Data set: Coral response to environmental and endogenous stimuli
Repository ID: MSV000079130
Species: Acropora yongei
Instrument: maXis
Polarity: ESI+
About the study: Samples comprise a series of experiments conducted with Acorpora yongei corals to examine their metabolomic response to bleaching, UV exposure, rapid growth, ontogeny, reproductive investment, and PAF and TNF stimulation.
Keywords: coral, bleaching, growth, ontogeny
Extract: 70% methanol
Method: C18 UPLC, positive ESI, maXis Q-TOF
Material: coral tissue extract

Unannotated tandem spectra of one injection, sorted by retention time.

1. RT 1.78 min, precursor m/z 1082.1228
strong (>30%): 161.1075 144.0791
medium (5-30%): 145.0834 115.0693 803.5544 162.1102 867.7224 923.0502 146.0787 842.6748 158.0400 146.1773 104.0491 833.5309 77.0146

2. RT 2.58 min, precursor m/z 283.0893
strong (>30%): 136.0591
medium (5-30%): 191.9397 227.0973 186.0874 251.9243 167.0052 262.9265 137.0525 148.9890 192.9032 210.9469 139.9599 244.9202 206.1760 136.1137 99.9828 232.9757 234.9377 222.8691 240.9250 146.9940 224.9059

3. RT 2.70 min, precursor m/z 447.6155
strong (>30%): 136.0609
medium (5-30%): 216.0845 152.0560 360.8489 101.1043 396.8080 401.3960 153.0561 414.2078 426.8754 161.0640 263.0851 219.0034 281.9632 145.0605 301.1189 360.0253 112.0507 425.2733 181.0454 425.7166 332.0745

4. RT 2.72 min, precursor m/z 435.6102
strong (>30%): 152.0555 136.0608 216.0891 153.0586 112.0518
medium (5-30%): 332.0685 290.0508 277.1121 217.0866 113.0544 366.8774 240.9098 407.6564 185.0953 384.2276 333.0600 130.0531 192.0749 388.8367 137.0604 375.6972 376.1757

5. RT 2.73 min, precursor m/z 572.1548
strong (>30%): 152.0558
medium (5-30%): 153.0570 129.1007 136.0612 225.0882 207.0858 450.1193 112.0515 181.9893 237.1284 511.5945 521.2319 218.1233 135.0247 196.0286 104.0491 492.0774 538.2986 414.8969 437.0921 450.2248 154.0500

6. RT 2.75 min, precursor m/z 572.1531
strong (>30%): 152.0567
medium (5-30%): 323.1436 151.9258 346.0064 517.7350 257.0359 216.0797 389.2177 95.0194 257.1858 409.4588 481.2164 540.3557 153.0609 162.0583 375.9328 340.9367 266.1057 422.8149 475.2757 540.8508 152.0877

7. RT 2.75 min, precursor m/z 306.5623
strong (>30%): 136.0603 265.9846 155.0868 197.9249 251.9120 201.9489 230.1686 281.1988
medium (5-30%): 112.0474 286.8805 152.0583 280.9886 118.0646 119.0353 224.0981 234.9211 270.1400 270.9813 140.1297 182.9357 234.1317 202.9088

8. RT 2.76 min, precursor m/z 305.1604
strong (>30%): 205.0946 247.9680 136.0612 265.9817 284.1466 119.0310 112.0474 127.0550 216.0855 113.0650 246.9616 94.0403 206.8941 271.9847 181.9545 203.1838 280.9786 137.0651 264.9091 161.9215 239.9225 261.9117

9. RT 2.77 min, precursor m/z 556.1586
strong (>30%): 136.0607
medium (5-30%): 327.0945 440.9706 395.8907 429.3260 116.0878 137.0629 314.8548 145.0655 395.8339 359.8446 152.0559 208.0781 213.0335 158.9572 173.0569 534.1378 493.0142 432.9003 441.8193 349.9322 365.2899

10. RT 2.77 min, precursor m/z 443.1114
strong (>30%): 152.0554 136.0613
medium (5-30%): 216.0811 331.1092 401.8552 332.8969 128.0434 328.0094 247.1650 320.1206 414.2530 304.1244 254.1470 184.0680 224.0654 371.1826 327.9265 158.0424 352.0238 135.0225 259.9155 363.0417

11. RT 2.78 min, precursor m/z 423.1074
strong (>30%): 112.0499 136.0621 216.0887
medium (5-30%): 113.0481 357.3874 158.9672 306.1685 316.0354 354.1217 407.0503 181.1072 332.0659 152.0510 129.1043 266.1447 336.8592 275.1084 116.0771 162.0685 357.1955 276.0797 305.0540

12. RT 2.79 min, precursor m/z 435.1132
strong (>30%): 136.0617
medium (5-30%): 216.0867 332.0661 200.9941 245.0951 299.3264 157.1209 344.3335 217.0805 361.6591 337.4185 369.6851 152.0584 332.0915 372.0268 402.2066 425.0690 339.1535 365.1038 184.0654 268.1258 380.1931

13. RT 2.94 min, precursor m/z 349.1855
strong (>30%): 349.1850
medium (5-30%): 171.1015 248.9077 237.0612 132.0810 149.0475 322.2142 141.0429 183.1458 223.1191 185.0007 141.0996 218.0883 139.0904 283.0609 104.1040 157.0161 155.1141 235.1409 281.0454 101.9466 120.0821

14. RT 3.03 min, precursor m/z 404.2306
strong (>30%): 104.1074
medium (5-30%): 178.1077 130.0670 109.1031 247.0902 273.1942 111.0680 157.0910 207.0518 178.1282 252.1429 306.1270 132.1031 191.1167 155.0796 115.0525 205.0778 248.1706 133.1032 144.0535 147.0644 395.2129

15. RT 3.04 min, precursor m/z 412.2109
strong (>30%): 184.0727
medium (5-30%): 129.1008 383.1368 286.1263 115.0845 211.1353 299.8983 191.0809 109.0989 130.0624 173.0466 222.1602 370.8763 396.0564 125.0014 337.1847 297.1133 134.0808 243.0525 365.1458 298.1192 136.0583

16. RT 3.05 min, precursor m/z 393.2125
strong (>30%): 393.2098
medium (5-30%): 225.1752 141.0477 202.0651 115.0901 333.1586 325.2079 170.0957 275.1218 201.1213 250.0395 120.0809 227.0755 235.0739 144.0702 369.8689 273.1251 155.0870 276.8887 330.8451 129.0996 302.8869

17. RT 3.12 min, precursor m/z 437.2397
strong (>30%): 437.2369
medium (5-30%): 195.9035 110.0672 229.1016 195.0520 129.1020 228.1086 246.9310 202.9546 321.8435 237.8745 253.1112 319.0754 145.0970 214.1013 185.0850 153.1084 195.1076 320.1748 127.0457 397.3686 308.1364

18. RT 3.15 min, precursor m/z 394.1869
strong (>30%): 127.0325
medium (5-30%): 202.0620 95.0642 256.9375 129.0330 144.0632 301.1026 183.1245 236.9238 336.1735 269.0296 131.0870 128.0391 392.2043 202.9772 160.9888 190.0481 237.1383 377.2351 163.1423 184.0683 320.1106

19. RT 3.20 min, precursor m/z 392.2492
strong (>30%): 392.2439
medium (5-30%): 335.2103 343.7197 344.2338 212.0412 335.7206 383.6938 272.9407 274.8741 279.9289 386.2592 320.7270 263.1630 334.7094 297.9059 273.1673 219.1506 200.0473 202.0679 257.0551 277.1754 362.7119

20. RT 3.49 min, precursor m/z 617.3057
strong (>30%): 617.2997
medium (5-30%): 262.1407 614.2953 609.7947 522.8379 443.2119 614.3268 144.0654 529.7730 543.2654 129.1041 572.7890 338.1903 499.7497 609.3062 261.0110 427.1683 322.1501 344.2302 406.1409 160.0929 486.7509

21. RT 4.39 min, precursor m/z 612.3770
strong (>30%): 612.3806 610.3699
medium (5-30%): 416.2250 104.1063 182.0839 246.0906 594.3582 385.9044 265.0363 202.0655 467.4438 413.8734 462.9710 473.9895 132.0996 184.0792 197.0808 495.8610 117.0529 407.4651 105.1118 389.1129

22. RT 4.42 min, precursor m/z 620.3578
strong (>30%): 184.0734
medium (5-30%): 618.3452 464.0122 104.1113 620.3511 489.4120 404.9542 423.2174 596.3152 405.8678 289.1240 424.2141 181.0970 541.0654 395.8786 487.7975 487.8679 394.8968 422.1986 559.8066 386.2251 245.1206

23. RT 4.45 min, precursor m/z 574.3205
strong (>30%): 184.0721
medium (5-30%): 464.4996 434.8817 312.1872 317.0515 395.8259 185.0801 377.7872 125.0502 203.0222 539.2876 520.3511 258.1027 395.2006 107.9688 297.1026 489.2740 378.9447 450.3518 556.3915 270.1335 125.0012

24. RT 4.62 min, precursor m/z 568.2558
strong (>30%): 277.1785 351.2176
medium (5-30%): 249.1821 278.1862 111.0428 384.2452 383.2480 364.2148 260.0527 193.1226 194.0497 139.0670 378.3758 106.0503 489.1821 491.2487 455.1883 137.0570 397.8720 336.8412 373.2216 280.1822

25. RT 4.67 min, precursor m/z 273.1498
strong (>30%): 244.1333 235.1252 231.1415 107.0856
medium (5-30%): 113.9849 226.1160 154.9866 223.1510 253.1374 105.0712 223.1041 254.2061 214.0952 153.0616 255.1320 222.1381

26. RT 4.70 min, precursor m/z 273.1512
strong (>30%): 253.1366 231.1387 244.1294 107.0850 235.1245 136.9746 270.9164 131.9996 198.1214 190.0866 209.9949 152.9557 226.1231 216.9587 147.1177 186.0881 201.0538 164.0740 216.1006 164.0332 222.9472 175.0264

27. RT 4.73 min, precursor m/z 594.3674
strong (>30%): 594.3633 558.3442 576.3525 104.1035 577.3542
medium (5-30%): 132.1007 178.1100 592.3372 515.6953 422.1281 457.0839 559.3863 117.0914 207.1520 293.1404 464.2384 270.1533 411.2168 404.2007 234.1685 336.1476 393.2844

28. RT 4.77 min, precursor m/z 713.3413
strong (>30%): 713.3334
medium (5-30%): 711.3219 552.2924 500.8583 356.1398 270.1764 302.1047 600.0134 503.1457 400.8231 485.8296 710.2667 335.1888 529.1871 256.1723 677.3411 710.4548 305.1599 443.0757 449.2129 481.9421 612.3608

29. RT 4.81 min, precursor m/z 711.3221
strong (>30%): 711.3195
medium (5-30%): 143.1162 197.0831 385.1765 242.1502 240.1229 490.8072 140.1438 451.1927 640.9443 481.2515 582.8173 606.3225 505.2365 129.0950 471.0378 478.8881 120.0787 157.0884 245.0856 693.3135 146.0692

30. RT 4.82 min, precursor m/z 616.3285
strong (>30%): 184.0704
medium (5-30%): 104.1101 327.2385 253.1043 185.0711 551.8849 189.0258 481.3432 225.1063 437.2090 365.0313 478.8358 554.2156 563.2948 297.1644 382.0193 402.9371 414.8486 450.2126 133.0571 385.1765 301.1400

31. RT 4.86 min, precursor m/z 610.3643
strong (>30%): 524.2852
medium (5-30%): 525.2912 506.2749 507.2761 386.2794 351.0953 149.0963 213.0483 474.6521 132.1064 398.3528 173.0886 524.3478 104.1064 363.1712 431.0976 321.1760 346.8385 388.2336 204.0419 211.1123 243.2078

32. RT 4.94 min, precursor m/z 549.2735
strong (>30%): 369.2224 439.1512 294.1568 227.0545 360.9178 377.2361 389.3752 486.8037 323.1511 327.3936 259.0982 344.1121 359.1393 396.3769 321.2114 358.1217 387.2225 443.3559 217.0317 462.1997 197.0078 226.0450

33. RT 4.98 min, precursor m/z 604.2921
strong (>30%): 184.0732
medium (5-30%): 327.2303 155.1067 401.2614 238.1385 95.0158 151.1100 373.2645 174.0667 193.1196 137.1051 459.4022 163.0763 309.2343 91.0563 187.1178 209.1565 337.9933 169.1059 203.1418 263.1539 186.0854

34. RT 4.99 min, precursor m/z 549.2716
strong (>30%): 549.2663
medium (5-30%): 371.2256 435.2025 230.9610 385.9081 496.1090 236.1557 350.8904 109.0991 533.2809 239.1808 358.1298 407.1115 185.0742 238.1293 153.1232 440.1612 160.0937 417.9685 462.2517 289.0866 369.1923

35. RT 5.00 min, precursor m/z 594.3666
strong (>30%): 594.3676
medium (5-30%): 104.1076 437.2340 267.1587 332.0042 149.0475 179.1094 447.0469 261.1375 445.1931 133.9769 132.0994 230.0358 359.9427 451.2561 413.0265 172.9993 356.0793 127.0298 337.1671 348.9017 523.8755

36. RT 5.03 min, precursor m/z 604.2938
strong (>30%): 184.0714
medium (5-30%): 185.0797 237.1717 584.3370 117.0742 401.2699 117.0355 156.1073 361.1636 221.1261 135.1105 419.2667 464.5645 583.4041 155.1074 229.1585 426.0790 433.9157 107.0857 216.0740 491.2001 258.1221

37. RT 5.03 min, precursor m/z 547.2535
strong (>30%): 547.2554 249.1403 282.1042 156.0451 219.0506 397.2094 457.2116 283.2017 477.5829 387.1556 345.8568 131.0880 424.2325
medium (5-30%): 212.1602 199.1140 410.3860 133.0618 312.1242 147.0378 324.8957 379.2434 462.4436

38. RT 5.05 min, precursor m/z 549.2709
strong (>30%): 549.2679 107.9629
medium (5-30%): 441.1679 359.1472 281.9575 175.0290 547.3464 378.1208 105.0710 163.0762 355.1718 184.0711 313.1803 399.1771 402.9419 168.1032 253.0794 281.0827 481.1084 150.1334 254.0650 443.2646

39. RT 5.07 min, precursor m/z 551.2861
strong (>30%): 549.2629 551.2832
medium (5-30%): 387.2122 359.1237 431.8408 547.9785 407.1625 396.1110 429.8208 371.2207 458.5482 352.9092 373.1527 194.0605 358.1161 428.1061 393.0433 290.1357 293.1401 388.2210 229.0408 279.1534

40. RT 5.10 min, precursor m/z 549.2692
strong (>30%): 549.2650 534.3453 104.1056
medium (5-30%): 547.2468 115.9635 306.1580 130.0736 240.9099 178.1094 185.0467 330.0164 349.8726 203.0505 530.3498 132.0965 143.0828 258.1922 443.1714 413.3824 117.9565 185.1225 263.1209

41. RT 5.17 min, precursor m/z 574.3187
strong (>30%): 184.0734
medium (5-30%): 185.0767 253.1045 315.1660 450.9777 172.0976 261.1397 447.5399 124.9947 258.1086 400.8310 203.1444 297.0721 103.0529 331.0805 315.1271 329.1352 383.7993 489.3142 335.1888 365.1686 372.0922

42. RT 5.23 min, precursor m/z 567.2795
strong (>30%): 442.2441
medium (5-30%): 443.2477 173.0206 104.1103 567.2833 448.9265 414.2457 434.0324 125.0527 333.2027 253.1080 399.8400 115.0547 186.9905 555.1965 111.9908 187.0286 432.6860 240.1358 337.0243 358.1366 373.1724

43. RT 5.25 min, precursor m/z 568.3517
strong (>30%): 442.2457 443.2445
medium (5-30%): 306.1509 429.9375 416.1273 523.3348 132.0996 376.0379 395.0117 181.0862 565.3540 105.1118 145.0946 278.0762 332.0920 444.2457 550.3351 199.0581 383.2776 104.1083 398.1346 568.3535

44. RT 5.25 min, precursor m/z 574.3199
strong (>30%): 184.0734
medium (5-30%): 183.9361 318.1127 104.1103 145.0179 454.7856 402.2432 370.2408 403.0379 125.0005 420.3846 453.1997 545.2998 275.0463 110.9842 132.0996 263.8908 267.0942 286.1839 364.1658 433.9288 434.1817

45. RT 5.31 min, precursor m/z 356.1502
strong (>30%): 275.1219 156.0349 228.0565 158.9965 237.0654 356.1486 203.1047 293.0460
medium (5-30%): 196.0704 252.9842 194.0949 289.1201 301.1213 97.0285 219.0491 311.0604 182.0353 261.0344 313.1422 212.9436 221.0314 193.1000

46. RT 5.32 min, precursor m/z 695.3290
strong (>30%): 695.3266
medium (5-30%): 356.1424 397.2134 275.1252 163.1193 356.6619 390.2003 401.1299 434.2185 99.0440 279.1505 304.1247 583.1638 104.1061
weak (<5%): 233.0428 263.1115 189.1190 534.2625 578.7842 693.4042 389.1985 492.8423

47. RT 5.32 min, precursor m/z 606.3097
strong (>30%): 547.2399 423.2479
medium (5-30%): 548.2446 184.0757 403.2935 424.2548 104.1068 241.1381 529.2212 146.9788 297.0755 549.2441 125.0236 225.1483 431.8786 456.2079 519.3082 435.9869 367.1412 119.0833 422.2591 545.2386

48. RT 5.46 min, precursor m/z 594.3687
strong (>30%): 468.2589
medium (5-30%): 469.2653 104.1070 470.2586 406.3000 132.1031 594.3652 306.1572
weak (<5%): 400.3418 348.2710 347.1837 133.1068 219.1364 234.1385 315.9938 424.2251 107.9712 105.1084 360.2080 107.0427 206.0540 121.9850

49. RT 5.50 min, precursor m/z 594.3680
strong (>30%): 132.1022 306.1533 468.2578 104.1091 387.2291
medium (5-30%): 346.1870 429.2285 176.0918 386.2121 576.3521 181.0836 323.1374 331.0956 354.0815 277.1032 347.1968 428.2262 444.1788 388.2352 407.8508 293.1521 592.3658

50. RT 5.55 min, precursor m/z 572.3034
strong (>30%): 387.2878 388.2878 131.0856
medium (5-30%): 169.0954 313.2518 229.1945 295.2490 202.1624 213.1616 199.1493 197.1324 95.0875 119.0857 157.0979 129.0517 201.1620 149.1012 369.2739 283.0947 196.1123 104.1041 171.1152

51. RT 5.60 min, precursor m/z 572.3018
strong (>30%): 387.2903 388.2930
medium (5-30%): 131.0831 295.2507 389.2943 175.1475 159.1142 105.0689 106.0493 229.1969 415.3034 369.2748 271.2453 189.1602 129.0520 247.2123 157.1044 121.0971 193.0420 188.1516 385.0092 204.1869

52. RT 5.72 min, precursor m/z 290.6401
strong (>30%): 184.0746 240.0983 125.0008 166.0640 240.0310 112.9911 180.9525
medium (5-30%): 198.9688 91.0553 210.9651 149.0285 187.0288 234.0899 139.0274 259.0507 285.0742 86.0966 227.0550 285.0070 104.1062 243.0654 206.8948

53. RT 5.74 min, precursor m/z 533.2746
strong (>30%): 533.2734
medium (5-30%): 184.0714 264.0911 401.4377 353.1609 157.1113 317.1269 317.1659 373.1840 193.0782 399.1959 415.1620 251.1174 277.0801 213.0428 338.1691 307.1452 313.1454 321.2834 371.2220 531.3006 164.9931

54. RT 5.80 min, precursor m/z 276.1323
strong (>30%): 131.0009 156.0350 147.0285 149.0130 105.0700 158.0304
medium (5-30%): 118.0280 112.9897 191.0203 99.9869 209.0135 133.1009 194.9337 109.0218 119.0846 163.0685 212.9431 101.0105 136.9931 128.0233 116.0065 219.0124

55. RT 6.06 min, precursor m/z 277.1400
strong (>30%): 156.0355 131.0024 149.0107
medium (5-30%): 191.0165 170.9923 99.9866 125.0191 147.0369 138.0246 163.1435 118.0279 197.1000 240.9456 173.0203 93.0723 94.0134 221.0299 194.9422 95.0855 153.0860 231.9355 212.9535

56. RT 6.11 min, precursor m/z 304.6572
strong (>30%): 112.9927 124.9984 180.9539 240.1011 184.0739 185.0706 104.1058 212.2402 254.9984 303.1469 105.0721 291.1236 139.1187 109.1026 288.1228 166.0619 167.0469 198.9640 117.0571 150.0407 244.0341 276.1628

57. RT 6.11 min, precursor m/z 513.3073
strong (>30%): 513.3019
medium (5-30%): 184.0735 246.2370 251.1738 104.1009 301.9042 132.1036 217.0788 211.0979 388.9005 511.2943 226.9108 353.2352 324.1180 299.2200 123.0842 312.1737 312.0963 345.2429 170.9691 262.1667 305.1947

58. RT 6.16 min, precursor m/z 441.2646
strong (>30%): 441.2609 98.9836
medium (5-30%): 182.9387 368.2596 225.1694 173.0775 252.0989 237.1474 93.0742 252.9195 175.1237 307.1658 327.9910 403.2894 339.0952 303.0742 195.1270 289.1427 91.0539 264.1134 125.0949 239.0975

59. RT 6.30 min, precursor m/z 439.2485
strong (>30%): 266.2820 267.2899
medium (5-30%): 439.2432 284.2912 155.0110 364.2692 397.2563 121.0982 153.0537 352.9389 123.0331 182.0860 239.1615 339.1750 120.0929 129.0700 142.0230 145.1013 291.2010 281.1586 268.1613 205.1173

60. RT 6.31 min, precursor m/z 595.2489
strong (>30%): 595.2418 300.9920
medium (5-30%): 394.1368 92.9780 111.0426 176.9558 295.1969 558.2610 282.9745 181.1205 451.7505 527.1324 494.2828 272.9931 357.0139 535.2280 266.9763 480.2736 532.2807 357.2591 290.2678 387.2451

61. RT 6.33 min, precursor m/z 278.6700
strong (>30%): 136.9316 154.9407 192.9589 184.0719 118.9210 228.9811 254.9956 210.9681
medium (5-30%): 149.0280 112.9838 273.1336 104.1095 162.9447 240.0273 255.1272 147.1197 180.9527 131.0036 232.1565 247.1180 228.9414 144.0364

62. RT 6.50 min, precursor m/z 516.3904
strong (>30%): 516.3887 379.1617 104.1059 230.0660 441.1879 295.0959 308.2230 319.1528 356.8909 107.0856 157.0135 124.1172 123.0619 259.0724 354.2715 241.0737 389.9956 501.3031 355.1410 156.0947 113.0926 383.1715

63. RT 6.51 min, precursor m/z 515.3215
strong (>30%): 515.3189
medium (5-30%): 184.0764 231.0577 219.0567 185.0850 305.1393 445.0135 359.2340 410.3663 281.0630 91.0520 319.1784 509.5680 306.9287 449.2766 153.0222 168.9791 309.2762 409.3148 146.9849 301.1165 286.0997
